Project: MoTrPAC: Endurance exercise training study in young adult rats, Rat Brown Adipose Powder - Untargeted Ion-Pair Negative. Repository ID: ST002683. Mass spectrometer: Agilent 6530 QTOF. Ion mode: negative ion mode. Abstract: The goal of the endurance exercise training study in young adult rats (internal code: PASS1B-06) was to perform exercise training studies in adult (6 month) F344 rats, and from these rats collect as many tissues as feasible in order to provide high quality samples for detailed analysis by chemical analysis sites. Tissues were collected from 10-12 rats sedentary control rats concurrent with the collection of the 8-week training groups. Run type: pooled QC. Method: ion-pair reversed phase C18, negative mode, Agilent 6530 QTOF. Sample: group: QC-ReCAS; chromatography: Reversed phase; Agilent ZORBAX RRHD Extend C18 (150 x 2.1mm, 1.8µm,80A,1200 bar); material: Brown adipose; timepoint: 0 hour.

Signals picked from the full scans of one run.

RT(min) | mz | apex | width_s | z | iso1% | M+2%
13.44 | 595.027 | 5.3e3 | 49 | 1 | 57 | -
13.44 | 655.033 | 5.2e3 | 36 | - | - | -
13.44 | 669.034 | 4.8e3 | 53 | 1 | 64 | -
13.44 | 617.026 | 4.6e3 | 57 | 1 | 47 | -
13.44 | 539.023 | 3.8e3 | 28 | - | - | -
13.44 | 616.034 | 3.8e3 | 38 | - | - | -
13.44 | 495.019 | 3.5e3 | 65 | - | - | -
13.44 | 519.015 | 3.1e3 | 14 | - | - | -
13.44 | 525.015 | 3.1e3 | 11 | - | - | -
13.44 | 606.033 | 2.9e3 | 17 | - | - | -
13.44 | 704.048 | 2.9e3 | 22 | - | - | -
13.44 | 449.151 | 2.8e3 | 5 | - | - | -
13.44 | 829.053 | 2.8e3 | 54 | - | - | -
13.44 | 612.035 | 2.7e3 | 26 | - | - | -
13.44 | 736.055 | 2.7e3 | 30 | - | - | -
13.44 | 578.029 | 2.5e3 | 22 | - | - | -
13.44 | 622.027 | 2.5e3 | 7 | - | - | -
13.44 | 562.031 | 2.4e3 | 45 | - | - | -
13.44 | 481.001 | 2.3e3 | 23 | - | - | -
13.44 | 770.046 | 2.2e3 | 25 | - | - | -
13.44 | 449.006 | 2.1e3 | 24 | - | - | -
13.44 | 802.048 | 2.0e3 | 6 | - | - | -
13.44 | 885.069 | 2.0e3 | 22 | - | - | -
13.44 | 861.060 | 2.0e3 | 30 | - | - | -
13.45 | 514.286 | 5.8e3 | 5 | - | - | -
13.45 | 458.240 | 4.9e3 | 4 | - | - | -
13.45 | 753.045 | 4.7e3 | 52 | - | - | -
13.45 | 585.018 | 3.9e3 | 25 | - | - | -
13.45 | 543.016 | 3.7e3 | 17 | - | - | -
13.45 | 767.048 | 3.7e3 | 40 | 1 | 62 | -
13.45 | 728.041 | 3.4e3 | 21 | - | - | -
13.45 | 499.014 | 3.3e3 | 11 | - | - | -
13.45 | 809.044 | 3.2e3 | 8 | 1 | 53 | -
13.45 | 656.048 | 3.2e3 | 45 | - | - | -
13.45 | 710.042 | 3.1e3 | 44 | - | - | -
13.45 | 602.029 | 3.0e3 | 24 | - | - | -
13.45 | 672.048 | 2.9e3 | 15 | - | - | -
13.45 | 489.007 | 2.9e3 | 28 | - | - | -
13.45 | 688.046 | 2.9e3 | 29 | - | - | -
13.45 | 475.009 | 2.8e3 | 9 | - | - | -
